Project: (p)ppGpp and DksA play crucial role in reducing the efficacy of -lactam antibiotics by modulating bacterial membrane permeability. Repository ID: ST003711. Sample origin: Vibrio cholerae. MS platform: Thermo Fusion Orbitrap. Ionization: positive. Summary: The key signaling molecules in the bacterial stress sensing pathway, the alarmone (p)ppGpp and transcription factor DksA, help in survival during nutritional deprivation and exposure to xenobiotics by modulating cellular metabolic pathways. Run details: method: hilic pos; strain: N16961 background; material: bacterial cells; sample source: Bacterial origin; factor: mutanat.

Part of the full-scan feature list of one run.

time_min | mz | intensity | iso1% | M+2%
4.76 | 358.0993 | 4.8e3 | - | -
4.76 | 203.2231 | 4.4e3 | - | -
4.79 | 380.0135 | 4.9e4 | - | -
4.79 | 397.9849 | 4.2e4 | 15 | 17
4.79 | 153.0538 | 2.1e4 | - | -
4.79 | 607.1444 | 2.1e4 | - | -
4.79 | 680.0828 | 1.7e4 | - | -
4.79 | 183.0626 | 1.6e4 | - | -
4.79 | 644.1061 | 1.5e4 | - | -
4.79 | 471.9174 | 1.3e4 | - | -
4.79 | 423.0064 | 1.2e4 | - | -
4.79 | 245.1149 | 1.2e4 | - | -
4.79 | 964.1691 | 8.2e3 | - | -
4.79 | 334.1610 | 7.9e3 | - | -
4.79 | 721.0637 | 7.5e3 | - | -
4.79 | 276.1555 | 7.5e3 | - | -
4.79 | 884.9033 | 7.3e3 | - | -
4.79 | 455.9433 | 7.0e3 | - | -
4.79 | 321.0472 | 6.6e3 | - | -
4.79 | 134.1062 | 5.8e3 | - | -
4.79 | 328.0629 | 5.8e3 | - | -
4.79 | 130.0652 | 5.7e3 | - | -
4.79 | 566.1826 | 5.3e3 | - | -
4.81 | 382.0109 | 1.7e4 | - | -
4.81 | 362.0088 | 1.5e4 | - | -
4.81 | 757.0060 | 1.4e4 | - | -
4.81 | 886.9004 | 1.3e4 | - | -
4.81 | 434.9470 | 7.6e3 | - | -
4.81 | 382.0672 | 7.4e3 | - | -
4.81 | 509.8733 | 7.0e3 | - | -
4.81 | 334.1762 | 6.9e3 | - | -
4.81 | 135.0302 | 6.1e3 | - | -
4.81 | 621.1416 | 5.1e3 | - | -
4.81 | 95.0241 | 5.1e3 | - | -
4.81 | 827.9475 | 4.9e3 | - | -
4.81 | 327.1412 | 4.9e3 | - | -
4.81 | 243.2877 | 4.5e3 | - | -
4.84 | 285.0961 | 6.9e4 | 10 | 8
4.84 | 282.0834 | 4.7e4 | 14 | -
4.84 | 323.0521 | 3.9e4 | - | -
4.84 | 298.0782 | 1.2e4 | - | -
4.84 | 313.0893 | 8.5e3 | - | -
4.84 | 647.8845 | 5.0e3 | - | -
4.84 | 345.0403 | 4.6e3 | - | -
4.87 | 589.1728 | 6.3e4 | 26 | -
4.87 | 681.0761 | 3.6e4 | 22 | -
4.87 | 737.0378 | 3.4e4 | 25 | 78
4.87 | 300.0939 | 3.4e4 | - | -
4.87 | 828.9415 | 2.5e4 | 21 | 45
4.87 | 663.1052 | 2.4e4 | 27 | -
4.87 | 272.0990 | 1.6e4 | - | -
4.87 | 962.1710 | 1.6e4 | 51 | -
4.87 | 315.1048 | 1.2e4 | - | -
4.87 | 645.1004 | 1.1e4 | - | -
4.87 | 286.0781 | 1.1e4 | - | -
4.87 | 814.9650 | 1.0e4 | - | -
4.87 | 946.1971 | 8.4e3 | - | -
4.87 | 888.2381 | 8.3e3 | - | -
4.87 | 302.1500 | 7.5e3 | - | -
4.87 | 565.1750 | 7.3e3 | - | -
4.87 | 741.0325 | 7.0e3 | - | -
4.87 | 314.0732 | 7.0e3 | - | -
4.87 | 343.1478 | 6.8e3 | - | -
4.87 | 115.0754 | 5.5e3 | - | -
4.87 | 289.1255 | 5.4e3 | - | -
4.87 | 281.0995 | 4.8e3 | - | -
4.90 | 753.0117 | 5.2e4 | 28 | 83
4.90 | 627.1287 | 4.7e4 | - | -
4.90 | 283.0912 | 2.5e4 | - | -
4.90 | 812.9676 | 1.9e4 | - | -
4.90 | 810.9703 | 1.6e4 | 34 | -
4.90 | 288.0938 | 1.5e4 | - | -
4.90 | 417.9693 | 1.4e4 | - | -
4.90 | 316.0888 | 1.4e4 | - | -
4.90 | 184.0466 | 1.4e4 | - | -
4.90 | 396.9909 | 1.3e4 | - | -
4.90 | 299.1100 | 1.2e4 | - | -
4.90 | 902.8744 | 1.2e4 | 31 | -
4.90 | 460.9624 | 1.2e4 | - | -
4.90 | 440.0727 | 8.5e3 | - | -
4.90 | 794.9963 | 6.6e3 | - | -
4.90 | 900.8766 | 6.3e3 | - | -
4.90 | 723.0612 | 6.0e3 | - | -
4.90 | 537.9935 | 5.9e3 | - | -
4.90 | 148.0605 | 5.1e3 | - | -
4.93 | 227.0429 | 6.2e4 | - | -
4.93 | 433.9434 | 5.4e4 | - | -
4.93 | 344.0369 | 3.6e4 | - | -
4.93 | 435.9409 | 2.8e4 | - | -
4.93 | 189.0870 | 2.6e4 | - | -
4.93 | 826.9445 | 2.0e4 | - | -
4.93 | 374.2286 | 1.7e4 | - | -
4.93 | 156.0516 | 1.0e4 | - | -
4.93 | 553.3690 | 7.3e3 | - | -
4.93 | 511.9048 | 6.4e3 | - | -
4.93 | 202.1438 | 5.8e3 | - | -
4.93 | 491.9021 | 4.5e3 | - | -
4.93 | 976.8068 | 4.5e3 | - | -
4.96 | 545.8499 | 3.3e4 | - | -
4.96 | 529.8758 | 3.2e4 | - | -
4.96 | 184.1332 | 3.1e4 | - | -
4.96 | 527.8787 | 2.6e4 | - | -
4.96 | 543.8527 | 2.5e4 | - | -
4.96 | 547.8472 | 1.7e4 | - | -
4.96 | 469.9201 | 1.6e4 | - | -
4.96 | 531.8734 | 1.4e4 | - | -
4.96 | 353.1474 | 1.4e4 | - | -
4.96 | 619.7826 | 1.3e4 | - | -
4.96 | 453.9462 | 1.3e4 | - | -
4.96 | 603.8086 | 1.1e4 | - | -
4.96 | 525.2808 | 1.1e4 | - | -
4.96 | 419.9669 | 9.8e3 | - | -
4.96 | 507.8760 | 8.7e3 | - | -
4.96 | 234.0973 | 8.1e3 | - | -
4.96 | 513.9021 | 7.5e3 | - | -
4.96 | 407.0326 | 6.6e3 | - | -
4.99 | 203.1390 | 1.8e4 | - | -
4.99 | 617.7853 | 1.1e4 | - | -
4.99 | 601.8114 | 9.9e3 | - | -
4.99 | 679.7386 | 8.6e3 | - | -
4.99 | 693.7150 | 8.4e3 | - | -
4.99 | 146.1176 | 8.1e3 | - | -
4.99 | 301.1955 | 6.3e3 | - | -
4.99 | 137.1074 | 5.6e3 | - | -
4.99 | 169.0374 | 5.0e3 | - | -
5.02 | 199.0012 | 4.0e4 | - | -
5.02 | 398.1689 | 2.9e4 | - | -
5.02 | 315.1915 | 1.5e4 | - | -
5.02 | 243.1829 | 1.4e4 | - | -
5.02 | 677.7412 | 8.0e3 | - | -
5.05 | 297.1810 | 1.9e4 | - | -
5.05 | 264.7554 | 1.7e4 | - | -
5.05 | 314.2075 | 1.6e4 | - | -
5.05 | 436.1247 | 1.1e4 | - | -
5.05 | 240.1707 | 8.3e3 | - | -
5.05 | 382.1950 | 6.3e3 | - | -
5.05 | 179.1179 | 5.7e3 | - | -
5.05 | 146.0812 | 4.6e3 | - | -
5.05 | 264.2534 | 4.5e3 | - | -
5.08 | 166.1227 | 3.0e4 | - | -
5.08 | 320.7167 | 2.5e4 | - | -
5.08 | 338.6880 | 2.1e4 | - | -
5.08 | 246.7841 | 1.7e4 | - | -
5.08 | 484.5559 | 1.6e4 | - | -
5.08 | 544.5118 | 1.3e4 | - | -
5.08 | 452.6078 | 1.1e4 | - | -
5.08 | 454.6052 | 1.1e4 | - | -
5.08 | 466.5848 | 1.1e4 | - | -
5.08 | 562.4831 | 7.8e3 | - | -
5.08 | 170.8544 | 7.8e3 | - | -
5.08 | 456.6024 | 7.6e3 | - | -
5.08 | 620.4418 | 7.5e3 | - | -
5.08 | 692.3768 | 6.6e3 | - | -
5.08 | 616.4472 | 6.5e3 | - | -
5.08 | 694.3739 | 6.5e3 | - | -
5.11 | 318.7196 | 1.9e4 | - | -
5.11 | 322.7140 | 1.8e4 | - | -
5.11 | 117.1387 | 1.3e4 | - | -
5.11 | 100.1122 | 1.2e4 | - | -
5.11 | 192.1747 | 7.4e3 | - | -
5.11 | 287.7799 | 6.9e3 | - | -
5.11 | 293.1748 | 6.8e3 | - | -
5.11 | 213.8473 | 6.5e3 | - | -
5.11 | 604.4677 | 6.5e3 | - | -
5.11 | 298.7257 | 6.2e3 | - | -
5.11 | 634.4183 | 6.0e3 | - | -
5.11 | 323.2987 | 5.6e3 | - | -
5.11 | 450.6107 | 5.3e3 | - | -
5.11 | 376.6782 | 5.3e3 | - | -
5.11 | 289.7772 | 5.1e3 | - | -
5.14 | 302.1962 | 5.4e4 | - | -
5.14 | 332.3312 | 4.6e4 | - | -
5.14 | 175.0017 | 4.2e4 | - | -
5.14 | 276.1078 | 3.6e4 | - | -
5.14 | 167.1179 | 3.4e4 | - | -
5.14 | 314.0637 | 3.0e4 | - | -
5.14 | 754.9259 | 3.0e4 | - | -
5.14 | 474.2682 | 2.9e4 | - | -
5.14 | 300.1918 | 2.8e4 | - | -
5.14 | 775.8551 | 2.8e4 | - | -
5.14 | 517.1432 | 2.7e4 | - | -
5.14 | 291.0701 | 2.4e4 | - | -
5.14 | 777.8522 | 2.4e4 | - | -
5.14 | 302.3055 | 2.4e4 | - | -
5.14 | 756.9228 | 2.3e4 | - | -
5.14 | 796.7845 | 2.2e4 | - | -
5.14 | 142.1340 | 2.2e4 | - | -
5.14 | 434.3128 | 2.0e4 | - | -
5.14 | 752.9287 | 1.9e4 | - | -
5.14 | 798.7820 | 1.9e4 | - | -
5.14 | 230.2479 | 1.8e4 | - | -
5.14 | 773.8581 | 1.8e4 | - | -
5.14 | 318.3003 | 1.7e4 | - | -
5.14 | 794.7873 | 1.6e4 | - | -
5.14 | 817.7137 | 1.6e4 | - | -
5.14 | 803.7372 | 1.4e4 | - | -
5.14 | 731.9991 | 1.4e4 | - | -
5.14 | 819.7113 | 1.4e4 | - | -
5.14 | 815.7167 | 1.3e4 | - | -
5.14 | 838.6433 | 1.3e4 | - | -
5.14 | 800.7786 | 1.3e4 | - | -
5.14 | 156.9841 | 1.1e4 | - | -
5.14 | 824.6664 | 1.0e4 | - | -
5.14 | 836.6462 | 9.7e3 | - | -
5.14 | 246.2428 | 9.6e3 | - | -
5.14 | 822.6689 | 9.5e3 | - | -
5.14 | 546.5090 | 9.1e3 | - | -
5.14 | 845.5958 | 8.8e3 | - | -
5.14 | 189.8900 | 8.5e3 | - | -
5.14 | 618.4444 | 8.4e3 | - | -
5.14 | 283.2246 | 8.2e3 | - | -
5.14 | 327.1300 | 8.1e3 | - | -
5.14 | 821.7083 | 7.9e3 | - | -
5.14 | 805.7341 | 6.2e3 | - | -
5.14 | 866.5252 | 6.2e3 | - | -
5.14 | 863.5671 | 6.0e3 | - | -
5.14 | 882.4991 | 6.0e3 | - | -
5.14 | 259.0748 | 5.9e3 | - | -
5.14 | 862.5306 | 5.8e3 | - | -
5.14 | 826.6639 | 5.7e3 | - | -
5.14 | 306.7401 | 5.6e3 | - | -
5.14 | 374.6555 | 5.5e3 | - | -
5.14 | 880.5023 | 4.5e3 | - | -
5.17 | 479.1873 | 6.4e4 | 23 | -
5.17 | 115.0867 | 4.3e4 | - | -
5.17 | 144.1020 | 4.1e4 | - | -
5.17 | 219.1340 | 2.5e4 | - | -
5.17 | 468.5819 | 1.9e4 | - | -
5.17 | 560.4858 | 1.1e4 | - | -
5.17 | 134.1176 | 8.6e3 | - | -
5.17 | 361.2089 | 6.7e3 | - | -
5.17 | 676.4029 | 5.5e3 | - | -
5.17 | 678.4004 | 5.4e3 | - | -
5.17 | 324.7114 | 5.3e3 | - | -
5.17 | 347.7359 | 5.2e3 | - | -
5.17 | 532.4395 | 5.1e3 | - | -
5.17 | 172.8514 | 5.1e3 | - | -
5.17 | 318.1482 | 4.8e3 | - | -
5.20 | 159.1128 | 5.1e4 | - | -
5.20 | 156.0422 | 4.3e4 | - | -
5.20 | 114.8940 | 2.9e4 | - | -
5.20 | 141.1023 | 2.9e4 | - | -
5.20 | 396.6466 | 2.1e4 | - | -
5.20 | 412.6208 | 1.8e4 | - | -
5.20 | 472.3495 | 1.7e4 | - | -
5.20 | 472.5767 | 1.3e4 | - | -
5.20 | 488.5507 | 9.4e3 | - | -
5.20 | 363.7097 | 6.9e3 | - | -
5.20 | 421.6684 | 6.0e3 | - | -
5.20 | 394.1974 | 5.8e3 | - | -
5.20 | 140.0683 | 5.2e3 | - | -
5.23 | 176.1394 | 4.1e4 | - | -
5.23 | 260.1605 | 3.8e4 | - | -
5.23 | 394.6493 | 2.5e4 | - | -
5.23 | 481.4002 | 2.0e4 | 43 | -
5.23 | 186.8283 | 1.7e4 | - | -
5.23 | 188.8253 | 1.1e4 | - | -
5.23 | 116.8910 | 1.1e4 | - | -
5.23 | 542.5145 | 1.1e4 | - | -
5.23 | 378.6753 | 9.9e3 | - | -
5.23 | 282.2217 | 9.7e3 | - | -
5.23 | 299.9027 | 9.1e3 | - | -
5.23 | 380.6726 | 8.7e3 | - | -
5.23 | 528.5378 | 8.2e3 | - | -
5.23 | 98.9189 | 7.6e3 | - | -
5.23 | 558.4884 | 7.2e3 | - | -
5.23 | 602.4704 | 6.4e3 | - | -
5.23 | 887.5276 | 6.2e3 | - | -
5.23 | 361.7125 | 5.1e3 | - | -
5.23 | 868.5223 | 5.1e3 | - | -
5.23 | 443.7660 | 4.8e3 | - | -
5.23 | 102.0551 | 4.8e3 | - | -
5.26 | 148.0427 | 4.9e4 | - | -
5.26 | 102.0373 | 3.4e4 | - | -
5.26 | 336.6907 | 3.4e4 | - | -
5.26 | 262.7580 | 3.2e4 | - | -
5.26 | 334.6935 | 2.8e4 | - | -
5.26 | 113.1074 | 2.1e4 | - | -
5.26 | 470.5793 | 2.0e4 | - | -
5.26 | 104.0530 | 1.9e4 | - | -
5.26 | 172.1696 | 1.2e4 | - | -
5.26 | 840.6403 | 9.8e3 | - | -
5.26 | 414.6181 | 9.1e3 | - | -
5.26 | 398.6441 | 9.1e3 | - | -
5.26 | 225.9701 | 8.6e3 | - | -
5.26 | 298.1165 | 8.3e3 | - | -
5.26 | 313.1143 | 8.3e3 | - | -
5.26 | 859.5723 | 7.5e3 | - | -
5.26 | 530.5351 | 7.4e3 | - | -
5.26 | 820.6725 | 7.2e3 | - | -
5.26 | 248.7814 | 7.2e3 | - | -
5.26 | 172.1526 | 5.0e3 | - | -
5.26 | 588.5877 | 4.7e3 | - | -
5.29 | 260.7609 | 2.8e4 | - | -
5.29 | 410.6234 | 2.0e4 | - | -
5.29 | 233.1497 | 1.8e4 | - | -
5.29 | 244.7870 | 1.7e4 | - | -
5.29 | 392.6521 | 1.3e4 | - | -
5.29 | 230.0958 | 1.2e4 | - | -
5.29 | 408.6261 | 9.8e3 | - | -
5.29 | 364.7928 | 9.3e3 | - | -
5.29 | 380.7667 | 8.3e3 | - | -
5.29 | 308.8316 | 7.9e3 | - | -
5.29 | 382.7642 | 6.8e3 | - | -
5.29 | 841.6012 | 6.5e3 | - | -
5.29 | 482.5587 | 6.5e3 | - | -
5.29 | 191.8871 | 5.6e3 | - | -
5.29 | 456.6967 | 5.4e3 | - | -
5.29 | 273.1672 | 5.3e3 | - | -
5.29 | 198.0074 | 4.7e3 | - | -
5.29 | 615.3463 | 4.6e3 | - | -
5.32 | 162.0761 | 2.0e4 | - | -
5.32 | 486.5533 | 1.5e4 | - | -
5.32 | 252.1707 | 1.3e4 | - | -
5.32 | 212.1394 | 1.1e4 | - | -
5.32 | 303.1486 | 1.1e4 | - | -
5.32 | 340.6855 | 8.7e3 | - | -
5.32 | 366.7902 | 7.1e3 | - | -
5.32 | 446.5908 | 6.6e3 | - | -
5.32 | 222.7960 | 6.3e3 | - | -
5.32 | 864.5282 | 5.8e3 | - | -
5.32 | 292.8576 | 5.5e3 | - | -
5.32 | 334.8291 | 5.4e3 | - | -
5.32 | 104.0707 | 4.6e3 | - | -
5.35 | 250.2013 | 3.7e4 | - | -
5.35 | 134.0813 | 9.6e3 | - | -
5.35 | 170.1288 | 7.7e3 | - | -
5.35 | 162.1125 | 6.4e3 | - | -
5.35 | 289.2374 | 5.8e3 | - | -
5.35 | 84.0809 | 5.5e3 | - | -
5.35 | 382.1951 | 5.4e3 | - | -
5.38 | 208.1445 | 2.3e4 | - | -
5.38 | 548.7623 | 1.1e4 | - | -
5.38 | 678.6558 | 1.1e4 | - | -
5.38 | 284.2949 | 5.1e3 | - | -
5.38 | 409.2715 | 4.6e3 | - | -
5.38 | 183.1128 | 4.5e3 | - | -
5.41 | 306.9956 | 6.4e4 | - | -
5.41 | 269.0397 | 5.1e4 | - | -
5.41 | 396.9022 | 4.7e4 | - | -
5.41 | 380.9282 | 4.3e4 | - | -
5.41 | 569.0204 | 3.6e4 | - | -
5.41 | 470.8348 | 3.2e4 | - | -
5.41 | 398.8998 | 2.9e4 | - | -
5.41 | 199.1805 | 2.7e4 | 17 | -
5.41 | 606.9760 | 2.6e4 | - | -
5.41 | 472.8322 | 2.5e4 | - | -
5.41 | 454.8608 | 2.4e4 | - | -
5.41 | 138.0550 | 2.3e4 | - | -
5.41 | 546.7645 | 1.9e4 | - | -
5.41 | 456.8580 | 1.9e4 | - | -
5.41 | 173.0210 | 1.9e4 | - | -
5.41 | 98.9843 | 1.7e4 | - | -
5.41 | 530.7907 | 1.7e4 | - | -
5.41 | 382.9257 | 1.7e4 | - | -
5.41 | 189.1234 | 1.5e4 | - | -
5.41 | 288.1377 | 1.5e4 | - | -
5.41 | 528.7934 | 1.5e4 | - | -
5.41 | 173.1285 | 1.4e4 | - | -
5.41 | 269.1608 | 1.4e4 | - | -
5.41 | 544.7674 | 1.3e4 | - | -
5.41 | 474.8297 | 1.3e4 | - | -
5.41 | 604.7233 | 1.3e4 | - | -
5.41 | 366.3117 | 1.1e4 | - | -
5.41 | 680.6532 | 9.9e3 | - | -
5.41 | 532.7882 | 9.7e3 | - | -
5.41 | 620.6973 | 9.4e3 | - | -
5.41 | 622.6946 | 7.8e3 | - | -
5.41 | 100.0758 | 7.7e3 | - | -
5.41 | 694.6297 | 7.1e3 | - | -
5.41 | 696.6273 | 6.8e3 | - | -
5.41 | 406.1111 | 6.7e3 | - | -
5.41 | 255.2431 | 6.4e3 | - | -
5.41 | 358.9373 | 6.2e3 | - | -
5.41 | 754.5856 | 6.2e3 | - | -
5.41 | 317.1820 | 5.9e3 | - | -
5.41 | 588.7493 | 5.7e3 | - | -
5.41 | 144.0325 | 4.5e3 | - | -
5.41 | 170.0964 | 4.4e3 | - | -
5.44 | 479.1873 | 3.5e4 | 22 | -
5.44 | 517.1432 | 2.1e4 | - | -
5.44 | 239.1061 | 1.9e4 | - | -
5.44 | 886.5242 | 1.4e4 | - | -
5.44 | 148.0605 | 1.4e4 | - | -
5.44 | 364.1368 | 1.4e4 | - | -
5.44 | 246.1449 | 1.0e4 | - | -
5.44 | 333.1769 | 6.5e3 | - | -
5.44 | 374.2286 | 5.7e3 | - | -
5.44 | 347.7359 | 4.8e3 | - | -
5.44 | 157.1336 | 4.8e3 | - | -
5.47 | 155.0816 | 4.8e4 | - | -
5.47 | 148.0969 | 3.6e4 | - | -
5.47 | 185.1649 | 3.6e4 | - | -
5.47 | 384.1532 | 2.4e4 | - | -
5.47 | 283.1653 | 1.4e4 | - | -
5.47 | 286.1762 | 1.4e4 | - | -
5.47 | 197.1285 | 1.0e4 | - | -
5.47 | 301.1758 | 9.6e3 | - | -
5.47 | 422.1091 | 9.2e3 | - | -
5.47 | 347.1927 | 7.0e3 | - | -
